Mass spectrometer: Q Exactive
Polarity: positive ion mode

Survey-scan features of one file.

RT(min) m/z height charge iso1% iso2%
19.39 370.753 1.0e5 - - -
19.39 622.725 8.8e4 - - -
19.39 560.726 8.3e4 - - -
19.39 644.708 8.3e4 - - -
19.39 115.050 5.0e4 - - -
19.42 314.787 4.5e5 - - -
19.42 376.787 1.7e5 - - -
19.42 180.872 1.4e5 - - -
19.42 356.777 9.4e4 - - -
19.42 234.840 9.1e4 - - -
19.42 476.744 8.4e4 - - -
19.42 176.868 7.2e4 - - -
19.42 520.708 6.1e4 - - -
19.42 378.785 5.8e4 - - -
19.42 558.663 5.3e4 - - -
19.42 172.919 4.8e4 - - -
19.45 414.743 8.1e4 - - -
19.45 660.682 7.3e4 1 21 61
19.45 638.700 5.5e4 - - -
19.45 576.700 5.2e4 - - -
19.45 217.107 5.1e4 - - -
19.47 139.050 6.4e4 - - -
19.47 498.726 6.1e4 - - -
19.47 744.664 6.1e4 - - -
19.47 760.636 4.8e4 1 30 61
19.52 436.725 7.8e4 - - -
19.55 172.133 1.3e5 1 14 -
19.58 251.185 7.1e4 - - -
19.63 191.128 1.6e5 - - -
19.65 171.113 3.4e5 - - -
19.65 178.123 6.8e4 - - -
19.73 228.196 1.1e5 1 16 -
19.78 184.920 2.3e5 - - -
19.78 214.091 6.4e4 - - -
19.78 163.133 5.3e4 - - -
19.81 239.139 1.1e5 1 15 -
19.81 388.803 7.5e4 - - -
19.83 226.180 6.1e4 - - -
19.91 72.081 3.5e5 - - -
19.91 306.858 1.4e5 - - -
19.91 164.067 9.3e4 - - -
19.91 194.085 5.8e4 - - -
19.91 244.191 5.4e4 - - -
19.94 123.040 9.8e4 - - -
19.96 250.891 2.1e5 - - -
